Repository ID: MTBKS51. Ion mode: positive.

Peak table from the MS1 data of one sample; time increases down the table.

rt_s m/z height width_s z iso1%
11 143.962 4.5e1 13 - -
11 145.933 4.0e1 9 - -
18 130.970 7.2e1 32 - -
21 158.962 9.8e1 4 - -
22 145.942 4.2e1 5 - -
30 118.946 4.6e1 30 - -
34 128.953 5.1e1 13 - -
34 135.950 4.1e1 12 - -
35 117.939 4.1e1 10 - -
36 186.959 4.5e1 24 - -
37 186.963 4.2e1 15 - -
37 143.965 3.9e1 4 - -
38 143.962 4.7e1 6 - -
41 129.140 5.3e1 4 - -
43 151.039 1.5e2 5 - -
43 312.919 1.2e2 4 - -
43 214.919 9.5e1 3 - -
43 184.965 8.8e1 4 - -
43 123.045 7.3e1 3 - -
43 224.910 6.7e1 4 - -
43 105.006 5.9e1 4 1 15
43 428.894 5.1e1 3 - -
43 225.991 1.7e2 3 1 17
43 114.990 1.6e2 4 - -
43 224.995 1.5e2 3 - -
43 202.975 1.2e2 3 - -
43 640.873 1.0e2 3 - -
43 426.893 9.6e1 3 - -
43 222.912 8.5e1 3 - -
43 442.873 7.2e1 3 - -
43 100.026 7.2e1 4 - -
43 410.921 6.9e1 3 - -
43 239.969 6.4e1 3 - -
43 398.905 6.3e1 3 - -
43 267.935 6.2e1 3 - -
43 540.873 5.8e1 3 - -
43 110.268 5.6e1 2 - -
43 269.948 5.3e1 3 - -
43 238.888 5.3e1 3 - -
43 255.942 4.4e1 4 - -
43 130.022 4.2e1 3 - -
44 125.989 1.6e2 4 - -
44 384.926 9.2e1 4 - -
44 151.952 6.3e1 3 - -
44 105.969 5.3e1 2 - -
44 383.928 4.7e1 4 - -
44 427.892 4.6e1 3 - -
44 655.848 4.4e1 3 - -
44 153.953 4.3e1 5 - -
46 209.013 1.1e2 2 - -
47 1216.396 1.4e2 3 - -
47 1388.295 1.4e2 2 - -
47 207.895 8.3e1 3 - -
47 294.848 1.5e2 3 - -
47 1214.391 1.3e2 2 - -
47 462.764 1.2e2 3 - -
47 1221.358 1.2e2 3 - -
47 442.795 9.5e1 2 - -
47 923.513 8.1e1 3 - -
48 1120.427 9.3e1 3 - -
49 196.053 1.1e2 2 - -
50 174.898 1.5e2 6 - -
50 184.077 1.3e2 3 - -
50 133.063 6.2e1 4 - -
51 105.114 1.3e2 4 - -
51 131.057 6.5e1 4 - -
51 104.359 1.1e2 2 - -
51 104.404 6.8e1 2 - -
51 149.070 4.8e1 3 - -
52 214.063 1.1e2 3 - -
52 291.132 5.3e1 2 - -
52 221.032 4.6e1 3 - -
52 159.079 1.1e2 3 - -
52 102.057 8.5e1 4 - -
52 221.028 5.3e1 5 - -
54 354.085 4.2e1 2 - -
55 302.033 1.1e2 3 - -
55 246.064 7.4e1 4 - -
55 1544.350 6.9e1 2 - -
55 475.178 6.7e1 4 - -
55 276.123 4.6e1 3 - -
56 448.164 1.5e2 3 - -
56 163.063 1.4e2 3 - -
56 739.149 1.3e2 3 - -
56 837.120 1.2e2 3 - -
56 476.162 1.1e2 2 - -
56 264.024 1.0e2 6 - -
56 134.045 7.7e1 3 - -
56 162.080 5.2e1 5 - -
56 483.106 5.2e1 3 - -
56 225.021 5.1e1 4 - -
56 308.091 4.8e1 5 - -
56 441.097 1.3e2 3 - -
56 189.042 1.1e2 8 - -
56 377.050 1.1e2 2 - -
56 115.041 1.0e2 5 - -
56 157.016 9.1e1 8 - -
56 786.082 8.9e1 4 - -
56 396.047 8.8e1 2 - -
56 310.096 7.0e1 4 - -
56 143.037 7.0e1 7 - -
56 428.016 6.6e1 4 - -
56 249.041 6.2e1 6 - -
56 133.060 6.2e1 5 - -
56 177.043 6.2e1 3 - -
56 129.021 5.2e1 9 - -
57 265.019 1.1e2 8 - -
57 808.077 8.7e1 5 - -
57 517.007 8.3e1 5 - -
57 275.995 3.8e1 5 - -
57 495.008 6.1e1 4 - -
58 130.088 1.6e2 3 - -
58 495.014 6.2e1 8 - -
59 230.996 6.9e1 4 - -
59 118.088 1.5e2 5 - -
59 349.056 5.5e1 5 - -
60 467.966 5.4e1 4 - -
60 460.202 4.5e1 5 1 23
60 650.004 4.1e1 9 - -
61 318.043 1.1e2 3 - -
61 230.993 7.0e1 5 - -
63 435.954 8.3e1 6 - -
65 148.054 6.4e1 8 - -
66 435.948 7.1e1 3 - -
69 332.994 6.7e1 6 - -
69 435.955 6.0e1 8 - -
70 705.068 7.2e1 8 1 28
71 310.093 1.4e2 10 1 13
72 619.991 5.5e1 6 - -
73 256.083 1.3e2 4 - -
73 124.041 1.1e2 5 - -
73 620.006 6.4e1 10 - -
75 334.005 8.1e1 7 - -
77 157.017 4.7e1 7 - -
78 162.079 4.2e1 4 - -
78 277.031 1.6e2 5 - -
78 173.094 8.1e1 4 - -
78 337.091 6.6e1 3 - -
78 131.093 6.2e1 2 - -
79 652.014 4.3e1 4 - -
79 177.043 4.0e1 4 - -
79 377.044 3.8e1 3 - -
80 124.041 8.3e1 3 - -
80 292.086 4.1e1 5 - -
81 189.040 5.0e1 7 - -
81 162.027 4.1e1 4 - -
81 332.998 1.1e2 11 - -
83 338.105 5.3e1 4 - -
83 130.045 4.7e1 7 - -
85 277.032 1.2e2 4 - -
85 150.060 1.3e2 7 - -
85 705.069 8.3e1 10 - -
85 133.036 7.3e1 6 - -
86 150.062 1.1e2 7 - -
86 721.050 4.6e1 4 - -
86 162.025 1.0e2 8 - -
86 130.042 6.0e1 8 - -
86 251.072 5.0e1 8 - -
87 1004.207 1.2e2 7 - -
87 311.095 6.3e1 8 - -
87 340.083 1.1e2 8 - -
87 615.164 7.6e1 5 1 22
87 697.124 5.5e1 7 - -
87 308.596 5.2e1 4 - -
87 180.054 3.9e1 3 - -
87 751.052 3.8e1 5 - -
88 233.062 1.5e2 7 1 14
88 1004.197 1.2e2 4 1 45
88 308.520 1.0e2 4 - -
88 311.100 6.4e1 7 - -
88 697.132 5.4e1 7 - -
88 362.007 3.8e1 5 - -
90 664.107 1.2e2 7 1 39
91 524.055 3.8e1 5 - -
94 158.965 6.7e1 27 - -
94 196.046 3.9e1 3 - -
95 335.002 4.0e1 8 - -
95 415.962 4.4e1 7 - -
96 576.009 5.3e1 5 - -
96 397.996 4.9e1 6 - -
96 663.072 4.6e1 9 - -
96 693.041 8.1e1 3 - -
96 287.974 7.1e1 7 - -
96 413.961 6.7e1 11 - -
96 692.028 4.8e1 6 - -
96 677.071 4.6e1 5 - -
96 412.956 4.2e1 10 - -
97 639.110 9.0e1 7 - -
97 360.043 8.3e1 9 - -
97 148.046 1.1e2 11 - -
97 723.037 7.4e1 8 - -
98 304.045 9.4e1 11 - -
98 348.052 7.5e1 23 - -
98 390.053 4.7e1 4 - -
98 363.004 4.3e1 4 - -
98 130.044 1.7e2 3 - -
98 334.004 1.6e2 13 - -
98 722.034 5.4e1 7 - -
100 443.971 8.0e1 9 - -
100 387.946 6.0e1 5 - -
100 386.937 4.9e1 5 - -
100 387.940 5.2e1 6 - -
101 211.967 1.2e2 8 - -
101 326.968 1.2e2 4 1 18
101 292.086 9.8e1 13 - -
101 285.943 5.5e1 4 - -
101 363.009 7.3e1 5 1 21
102 228.969 1.1e2 7 - -
102 256.965 6.1e1 9 - -
102 298.017 5.4e1 3 - -
102 189.043 3.9e1 14 - -
103 256.969 5.8e1 6 - -
103 228.010 4.4e1 7 - -
106 141.962 1.3e2 31 - -
106 358.145 5.2e1 2 - -
107 130.969 5.9e1 6 - -
107 270.101 1.0e2 5 1 28
108 124.041 7.1e1 5 - -
109 186.959 3.9e1 4 - -
110 408.104 4.4e1 10 - -
111 309.032 6.2e1 6 - -
111 231.087 4.4e1 4 - -
112 482.100 6.9e1 6 - -
112 312.130 7.4e1 2 - -
112 538.123 7.1e1 4 1 31
113 308.085 1.7e2 4 - -
113 355.076 9.4e1 3 1 21
113 136.078 8.8e1 3 - -
113 130.052 7.5e1 4 - -
113 298.568 5.0e1 4 - -
113 320.090 7.0e1 3 - -
113 123.047 4.6e1 3 - -
113 147.049 4.1e1 3 - -
113 666.063 3.9e1 4 - -
115 328.124 4.7e1 3 - -
116 186.961 5.3e1 9 - -
117 414.164 4.6e1 3 - -
118 372.112 7.8e1 4 - -
118 160.081 4.4e1 5 - -
118 425.022 4.4e1 3 - -
118 505.985 4.1e1 4 - -
120 247.130 4.3e1 3 - -
121 138.093 5.0e1 4 - -
121 412.162 3.8e1 3 - -
122 164.075 4.3e1 3 - -
123 152.060 5.1e1 3 - -
124 140.036 6.2e1 3 - -
127 307.084 4.3e1 6 - -
129 113.966 1.4e2 28 - -
129 195.071 6.8e1 2 - -
130 158.006 8.6e1 27 - -
130 130.969 7.9e1 22 - -
130 158.965 1.7e2 20 - -
130 128.954 6.1e1 28 1 12
131 124.041 1.2e2 3 - -
131 229.159 4.0e1 5 - -
131 286.093 3.9e1 2 - -
132 689.086 1.5e2 3 - -
132 412.006 5.1e1 6 - -
132 706.100 4.3e1 3 - -
133 1866.232 5.2e1 3 - -
133 316.084 5.0e1 2 - -
133 1146.095 3.8e1 5 - -
133 1413.230 1.7e2 3 1 67
133 132.382 1.4e2 3 - -
133 1493.184 1.2e2 3 1 52
133 1467.151 9.9e1 4 - -
133 1144.095 9.6e1 5 - -
133 587.186 8.8e1 5 - -
133 931.048 7.7e1 4 - -
133 1468.136 7.3e1 4 1 83
133 851.087 6.1e1 4 - -
133 1547.108 5.8e1 3 1 77
133 1437.196 4.6e1 3 - -
133 723.065 4.3e1 5 - -
133 1304.087 4.1e1 3 - -
134 931.036 8.9e1 5 - -
134 145.053 8.0e1 5 - -
134 1786.272 7.6e1 3 1 105
134 1224.120 5.9e1 4 - -
134 1137.157 5.1e1 4 - -
134 276.088 4.7e1 5 - -
134 456.147 4.7e1 5 - -
134 127.040 4.2e1 4 - -
134 785.050 3.9e1 4 - -
134 705.093 1.1e2 5 - -
134 1093.103 8.3e1 5 - -
134 1064.143 7.1e1 4 1 89
134 723.052 5.7e1 5 - -
135 590.022 1.0e2 6 1 25
135 690.090 4.3e1 4 - -
135 721.057 1.3e2 6 - -
135 332.056 1.1e2 6 - -
135 189.127 9.9e1 3 - -
135 1018.166 4.1e1 3 - -
135 316.089 3.9e1 3 - -
136 348.021 1.4e2 5 - -
136 692.093 1.3e2 5 - -
136 318.058 1.0e2 6 1 22
137 349.015 3.9e1 6 - -
139 286.140 4.9e1 6 - -
141 386.124 8.8e1 4 - -
141 520.011 5.6e1 3 - -
141 224.081 1.2e2 4 - -
141 186.961 4.4e1 8 - -
142 146.064 7.6e1 3 - -
143 151.082 4.3e1 3 - -
144 209.047 1.7e2 3 - -
144 180.068 1.2e2 3 - -
145 164.074 1.6e2 3 - -
145 192.068 1.0e2 2 - -
146 125.026 7.8e1 3 - -
146 358.002 7.0e1 2 - -
147 138.058 7.8e1 3 - -
147 223.056 4.9e1 5 - -
148 247.132 4.1e1 3 - -
148 186.958 4.5e1 4 - -
150 141.962 1.0e2 63 - -
151 127.042 8.6e1 3 - -
151 342.004 5.1e1 3 - -
151 109.031 4.5e1 2 - -
151 311.078 9.0e1 3 - -
151 327.051 8.1e1 3 - -
153 454.165 5.0e1 3 - -
153 131.053 5.0e1 3 - -
154 167.095 1.5e2 3 - -
154 121.087 8.9e1 3 - -
154 236.138 5.2e1 4 - -
154 149.061 3.8e1 3 - -
156 128.954 7.4e1 23 - -
157 384.118 1.0e2 3 - -
157 342.114 3.8e1 6 - -
158 158.084 1.7e2 4 - -
158 370.000 1.6e2 3 - -
158 155.037 8.4e1 3 - -
158 358.093 7.3e1 6 - -
158 137.027 5.1e1 3 - -
158 365.194 4.3e1 5 - -
158 341.048 4.3e1 3 - -
158 342.118 4.2e1 3 - -
159 195.124 5.7e1 3 - -
159 162.059 7.5e1 2 - -
161 102.016 3.9e1 43 - -
162 221.120 3.8e1 3 - -
164 282.979 9.2e1 4 - -
164 228.053 5.7e1 3 - -
164 182.047 4.8e1 2 - -
164 479.045 4.0e1 3 - -
164 206.048 3.9e1 3 - -
164 415.119 4.9e1 3 - -
165 158.006 1.0e2 40 - -
165 253.064 5.0e1 3 - -
166 186.963 6.2e1 6 - -
166 130.970 9.0e1 57 - -
167 128.954 7.4e1 38 - -
168 794.101 7.0e1 2 - -
168 424.110 4.6e1 3 - -
169 401.146 1.6e2 4 - -
169 536.016 8.3e1 3 - -
169 367.127 8.3e1 3 - -
169 170.104 7.7e1 3 - -
169 879.228 6.3e1 3 - -
169 504.059 5.8e1 3 - -
169 189.119 4.7e1 3 - -
169 239.102 9.2e1 4 - -
169 220.084 3.9e1 3 - -
171 355.113 7.4e1 3 - -
173 186.960 5.6e1 6 - -
174 441.994 1.1e2 3 - -
174 440.993 3.8e1 4 - -
175 308.119 1.5e2 2 - -
177 113.966 1.5e2 62 - -
178 229.157 1.1e2 9 - -
178 284.996 7.7e1 3 - -
181 261.134 4.2e1 2 - -
183 186.960 6.3e1 22 - -
183 298.097 1.2e2 3 - -
183 158.006 1.0e2 20 - -
183 130.011 5.1e1 60 - -
184 180.056 3.9e1 3 - -
184 160.082 6.2e1 2 - -
187 111.022 5.2e1 29 - -
188 117.094 3.8e1 2 - -
190 102.016 5.1e1 19 - -
192 191.036 1.4e2 4 - -
192 193.057 5.5e1 2 - -
193 209.098 4.0e1 3 - -
199 423.029 9.0e1 4 - -
199 737.204 1.2e2 4 1 43
199 944.171 9.9e1 3 - -
199 449.069 9.3e1 4 - -
199 573.153 8.1e1 3 - -
199 950.015 6.3e1 4 - -
199 283.179 5.7e1 3 - -
199 189.052 5.7e1 4 - -
199 916.130 5.6e1 4 - -
199 259.127 4.4e1 6 - -
199 352.092 4.3e1 5 - -
199 351.103 4.0e1 2 - -
199 665.027 3.9e1 4 - -
